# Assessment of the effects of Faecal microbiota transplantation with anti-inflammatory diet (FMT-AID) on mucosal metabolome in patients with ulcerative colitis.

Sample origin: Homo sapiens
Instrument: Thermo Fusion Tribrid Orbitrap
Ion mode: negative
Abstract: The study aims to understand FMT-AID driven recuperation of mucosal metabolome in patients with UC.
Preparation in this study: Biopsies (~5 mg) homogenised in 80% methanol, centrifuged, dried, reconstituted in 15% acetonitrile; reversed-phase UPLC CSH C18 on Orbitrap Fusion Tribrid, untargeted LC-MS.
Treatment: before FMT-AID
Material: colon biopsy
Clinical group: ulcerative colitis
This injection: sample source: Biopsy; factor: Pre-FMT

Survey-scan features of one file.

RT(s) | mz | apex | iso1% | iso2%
342 | 298.1775 | 1.2e4 | - | -
342 | 188.0928 | 1.1e4 | - | -
344 | 146.9232 | 3.4e4 | - | -
344 | 256.9553 | 3.3e4 | - | -
344 | 284.1618 | 3.0e4 | - | -
344 | 246.8866 | 2.6e4 | - | -
344 | 314.1724 | 2.3e4 | - | -
344 | 89.0334 | 1.0e4 | - | -
344 | 268.8686 | 9.5e3 | - | -
344 | 188.0353 | 8.6e3 | - | -
346 | 393.1234 | 3.8e4 | - | -
346 | 508.2052 | 1.6e4 | - | -
346 | 627.1222 | 1.4e4 | - | -
346 | 220.0616 | 1.3e4 | - | -
346 | 325.9012 | 6.8e3 | - | -
347 | 253.0468 | 4.8e4 | - | -
347 | 582.1915 | 3.0e4 | - | -
347 | 128.0174 | 2.1e4 | - | -
347 | 588.0755 | 1.7e4 | - | -
347 | 187.0612 | 7.9e3 | - | -
347 | 237.0618 | 7.7e3 | - | -
347 | 277.8770 | 6.5e3 | - | -
347 | 166.0145 | 6.3e3 | - | -
347 | 204.9667 | 5.6e3 | - | -
349 | 204.0302 | 8.3e4 | - | -
349 | 160.0403 | 7.2e4 | - | -
349 | 206.0459 | 1.8e4 | - | -
349 | 174.9604 | 1.0e4 | - | -
349 | 476.5579 | 1.0e4 | - | -
349 | 85.0293 | 8.0e3 | - | -
349 | 320.8866 | 6.2e3 | - | -
349 | 224.9993 | 5.9e3 | - | -
349 | 146.0246 | 5.6e3 | - | -
351 | 91.0017 | 2.7e4 | - | -
351 | 577.2631 | 1.3e4 | - | -
351 | 336.8908 | 8.1e3 | - | -
351 | 196.0615 | 6.8e3 | - | -
351 | 337.8884 | 6.7e3 | - | -
351 | 423.0019 | 5.5e3 | - | -
353 | 350.1359 | 1.6e4 | - | -
353 | 380.1466 | 1.1e4 | - | -
353 | 139.0148 | 9.1e3 | - | -
353 | 387.1888 | 8.9e3 | - | -
353 | 199.0976 | 7.9e3 | - | -
353 | 231.8714 | 7.3e3 | - | -
353 | 286.9085 | 7.3e3 | - | -
353 | 112.0039 | 7.0e3 | - | -
353 | 222.9473 | 5.9e3 | - | -
354 | 91.0128 | 4.2e4 | - | -
354 | 684.3039 | 2.5e4 | 36 | -
354 | 124.0403 | 1.9e4 | - | -
354 | 681.2853 | 1.5e4 | - | -
354 | 112.9990 | 1.3e4 | - | -
354 | 169.0506 | 1.0e4 | - | -
354 | 328.1880 | 9.8e3 | - | -
354 | 125.0607 | 8.6e3 | - | -
354 | 357.0893 | 8.2e3 | - | -
354 | 232.9351 | 8.0e3 | - | -
354 | 291.8652 | 7.7e3 | - | -
354 | 394.1251 | 7.6e3 | - | -
354 | 137.9911 | 7.5e3 | - | -
356 | 410.1571 | 4.4e4 | - | -
356 | 141.0192 | 1.3e4 | - | -
356 | 254.9171 | 1.1e4 | - | -
356 | 446.0722 | 1.1e4 | - | -
356 | 142.0872 | 1.1e4 | - | -
356 | 583.2714 | 1.1e4 | - | -
356 | 139.0399 | 9.9e3 | - | -
356 | 656.3629 | 8.5e3 | - | -
356 | 324.1933 | 7.9e3 | - | -
356 | 172.0615 | 6.9e3 | - | -
356 | 134.8648 | 6.4e3 | - | -
358 | 202.0180 | 2.8e4 | - | -
358 | 93.0344 | 2.1e4 | - | -
358 | 648.3005 | 1.7e4 | - | -
358 | 342.1673 | 1.3e4 | - | -
358 | 171.9863 | 6.3e3 | - | -
360 | 182.0458 | 6.0e4 | - | -
360 | 281.1121 | 4.0e4 | - | -
360 | 250.0334 | 2.4e4 | - | -
360 | 701.4210 | 1.1e4 | - | -
360 | 175.0975 | 9.6e3 | - | -
360 | 283.9135 | 7.6e3 | - | -
360 | 324.8824 | 6.3e3 | - | -
362 | 606.0748 | 5.9e4 | - | -
362 | 183.0663 | 2.2e4 | - | -
362 | 127.0763 | 1.3e4 | - | -
362 | 355.1989 | 1.1e4 | - | -
362 | 371.1939 | 1.1e4 | - | -
362 | 162.9337 | 1.1e4 | - | -
362 | 439.8886 | 1.0e4 | - | -
362 | 472.2417 | 6.5e3 | - | -
362 | 628.0564 | 5.6e3 | - | -
363 | 206.9727 | 3.6e4 | - | -
363 | 229.8743 | 2.0e4 | - | -
363 | 735.3326 | 1.7e4 | - | -
363 | 132.8677 | 1.2e4 | - | -
363 | 489.5716 | 1.1e4 | - | -
363 | 246.9366 | 8.8e3 | - | -
363 | 167.0349 | 6.1e3 | - | -
363 | 103.9200 | 6.0e3 | - | -
365 | 178.9777 | 5.6e4 | - | -
365 | 91.0129 | 4.0e4 | - | -
365 | 660.2752 | 3.4e4 | - | -
365 | 289.0654 | 2.4e4 | - | -
365 | 243.9470 | 1.5e4 | - | -
365 | 356.1830 | 1.2e4 | - | -
365 | 227.8944 | 9.6e3 | - | -
365 | 176.9521 | 9.5e3 | - | -
365 | 145.9416 | 8.6e3 | - | -
365 | 465.5831 | 7.6e3 | - | -
365 | 438.0748 | 6.7e3 | - | -
367 | 146.9232 | 3.6e4 | - | -
367 | 529.2631 | 1.4e4 | - | -
367 | 246.9681 | 1.4e4 | - | -
367 | 189.0768 | 1.1e4 | - | -
367 | 132.0123 | 9.5e3 | - | -
369 | 220.0649 | 5.5e4 | - | -
369 | 246.0807 | 1.8e4 | - | -
369 | 662.1578 | 1.3e4 | - | -
369 | 295.1400 | 9.8e3 | - | -
369 | 330.8994 | 8.5e3 | - | -
369 | 102.9486 | 7.0e3 | - | -
369 | 394.8913 | 5.7e3 | - | -
370 | 112.9989 | 2.1e4 | - | -
370 | 277.1229 | 1.4e4 | - | -
370 | 89.0260 | 1.0e4 | - | -
370 | 205.0354 | 9.5e3 | - | -
370 | 85.0293 | 9.4e3 | - | -
370 | 218.9635 | 8.7e3 | - | -
370 | 155.0713 | 8.5e3 | - | -
370 | 252.9036 | 8.4e3 | - | -
370 | 426.5612 | 7.2e3 | - | -
370 | 244.9719 | 7.1e3 | - | -
370 | 229.0120 | 6.1e3 | - | -
372 | 371.9012 | 2.8e4 | - | -
372 | 565.0481 | 2.7e4 | - | -
372 | 232.9148 | 1.9e4 | - | -
372 | 443.8656 | 1.1e4 | - | -
372 | 171.9469 | 8.4e3 | - | -
372 | 207.0682 | 7.5e3 | - | -
372 | 200.0564 | 5.8e3 | - | -
372 | 109.0293 | 4.9e3 | - | -
374 | 91.0131 | 4.9e4 | - | -
374 | 178.0509 | 3.1e4 | - | -
374 | 440.8891 | 2.4e4 | - | -
374 | 411.1273 | 2.3e4 | - | -
374 | 325.8623 | 1.9e4 | - | -
374 | 218.9824 | 1.8e4 | - | -
374 | 181.0506 | 5.7e3 | - | -
376 | 104.9537 | 2.2e4 | - | -
376 | 787.4580 | 1.7e4 | - | -
376 | 500.3094 | 1.4e4 | - | -
376 | 201.0769 | 1.3e4 | - | -
376 | 413.2044 | 1.2e4 | - | -
376 | 497.5691 | 1.1e4 | - | -
376 | 199.0014 | 8.9e3 | - | -
376 | 589.1135 | 8.0e3 | - | -
376 | 121.9439 | 8.0e3 | - | -
376 | 357.8732 | 7.7e3 | - | -
376 | 166.0590 | 6.8e3 | - | -
376 | 324.8823 | 6.5e3 | - | -
376 | 114.0559 | 6.2e3 | - | -
376 | 446.5642 | 5.3e3 | - | -
377 | 372.9016 | 3.6e4 | - | -
377 | 233.1032 | 3.2e4 | - | -
377 | 119.9468 | 2.5e4 | - | -
377 | 385.8738 | 1.3e4 | - | -
377 | 211.0613 | 1.2e4 | - | -
377 | 203.0866 | 7.7e3 | - | -
377 | 582.8811 | 7.3e3 | - | -
377 | 163.8973 | 6.4e3 | - | -
379 | 164.9272 | 4.9e4 | - | -
379 | 252.0879 | 3.2e4 | - | -
379 | 90.9947 | 2.9e4 | - | -
379 | 172.0979 | 2.8e4 | - | -
379 | 315.0965 | 2.3e4 | - | -
379 | 445.2307 | 9.8e3 | - | -
379 | 579.0275 | 7.9e3 | - | -
379 | 234.9118 | 7.5e3 | - | -
379 | 201.9062 | 7.1e3 | - | -
381 | 203.0925 | 2.4e4 | - | -
381 | 414.2137 | 2.0e4 | - | -
381 | 180.0302 | 1.7e4 | - | -
381 | 169.9917 | 1.6e4 | - | -
381 | 193.9519 | 1.4e4 | - | -
381 | 284.1618 | 6.8e3 | - | -
381 | 126.0017 | 6.7e3 | - | -
381 | 91.0989 | 6.5e3 | - | -
381 | 232.9319 | 6.3e3 | - | -
383 | 304.9141 | 5.9e4 | - | -
383 | 381.2146 | 8.2e3 | - | -
383 | 73.0293 | 8.0e3 | - | -
383 | 127.0035 | 6.3e3 | - | -
383 | 105.0191 | 5.9e3 | - | -
383 | 257.0069 | 5.2e3 | - | -
385 | 146.9611 | 4.9e4 | - | -
385 | 184.9159 | 3.3e4 | - | -
385 | 112.9989 | 2.1e4 | - | -
385 | 150.9826 | 9.7e3 | - | -
